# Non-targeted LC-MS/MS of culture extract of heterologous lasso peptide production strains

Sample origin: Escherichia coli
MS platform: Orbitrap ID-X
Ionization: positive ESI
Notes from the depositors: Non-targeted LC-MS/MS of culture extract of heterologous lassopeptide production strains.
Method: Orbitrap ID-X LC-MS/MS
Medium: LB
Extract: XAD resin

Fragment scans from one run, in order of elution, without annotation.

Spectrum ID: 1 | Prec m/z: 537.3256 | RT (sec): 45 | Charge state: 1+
peak_mz   I
156.0765  8
164.9205  13
191.0768  100
192.0798  15
200.0408  70
201.0436  30
207.0508  67
333.0093  18
353.1475  10
369.1273  21
391.1180  7
401.1411  14
469.1270  8
537.3264  12
$$$$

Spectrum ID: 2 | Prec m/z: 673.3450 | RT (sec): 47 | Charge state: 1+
peak_mz   I
80.9478   4
191.0771  100
192.0802  4
207.0512  95
216.9236  7
219.0836  18
317.0239  8
327.0529  15
332.9982  24
343.0269  16
359.1656  9
387.1732  4
427.1536  3
505.2597  4
$$$$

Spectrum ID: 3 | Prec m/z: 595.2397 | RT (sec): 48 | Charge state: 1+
peak_mz   I
80.9475   6
90.9763   4
112.8953  6
191.0764  40
207.0505  36
216.9230  4
219.0832  10
254.8994  10
322.8870  6
332.9968  4
359.1665  100
375.1417  8
391.1938  4
527.2539  21
$$$$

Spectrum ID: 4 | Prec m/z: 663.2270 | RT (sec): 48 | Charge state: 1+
peak_mz   I
90.9765   9
112.8956  9
191.0770  63
207.0510  45
216.9234  8
219.0834  24
226.9518  10
235.0572  7
327.0522  6
332.9969  9
359.1669  100
375.1410  16
391.1943  7
527.2536  34
$$$$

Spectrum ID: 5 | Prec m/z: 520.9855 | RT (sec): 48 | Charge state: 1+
peak_mz   I
96.9217   3
104.1068  3
110.0711  3
112.8957  12
162.9981  5
181.0087  23
191.0771  100
202.9910  4
219.0838  4
270.9792  3
316.9843  5
317.0240  7
327.0529  7
385.1845  4
$$$$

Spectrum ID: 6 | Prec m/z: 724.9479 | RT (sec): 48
peak_mz   I
191.0800  100
210.0219  30
219.0868  72
235.0609  23
297.0994  19
313.0731  23
317.0288  18
327.0577  30
359.1732  68
442.2129  27
506.2102  37
538.2820  78
562.2258  18
661.2355  55
$$$$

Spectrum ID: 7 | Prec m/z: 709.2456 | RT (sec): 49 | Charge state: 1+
peak_mz   I
84.0819   34
86.0976   28
110.0729  100
129.1042  50
156.0791  15
178.1373  21
224.1179  14
226.1591  40
235.1232  16
243.1131  24
244.1703  26
438.2551  42
466.2501  24
468.2668  21
$$$$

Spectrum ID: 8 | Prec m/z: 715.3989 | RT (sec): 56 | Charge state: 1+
peak_mz   I
84.0817   3
86.0977   11
129.1043  3
169.1357  5
187.1111  46
197.1317  6
203.1063  100
211.1110  4
228.1379  4
283.0958  2
286.1820  38
430.2385  15
597.4567  2
$$$$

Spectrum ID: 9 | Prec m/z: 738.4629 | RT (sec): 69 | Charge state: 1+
peak_mz   I
86.0970   2
129.1028  3
194.1292  8
195.1132  6
244.1657  11
254.1610  100
485.3046  16
$$$$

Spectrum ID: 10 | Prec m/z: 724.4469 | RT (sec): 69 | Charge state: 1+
peak_mz   I
129.1042  2
194.1322  7
195.1163  6
244.1337  21
254.1196  3
254.1332  5
254.1658  100
471.3018  19
$$$$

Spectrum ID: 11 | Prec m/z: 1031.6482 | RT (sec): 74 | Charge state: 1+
peak_mz   I
195.1128  11
254.1612  100
341.2184  11
525.3384  17
$$$$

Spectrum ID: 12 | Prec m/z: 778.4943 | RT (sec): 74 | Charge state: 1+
peak_mz   I
194.1292  3
195.1132  15
237.1353  2
244.1661  3
254.1617  100
341.2191  13
525.3398  10
$$$$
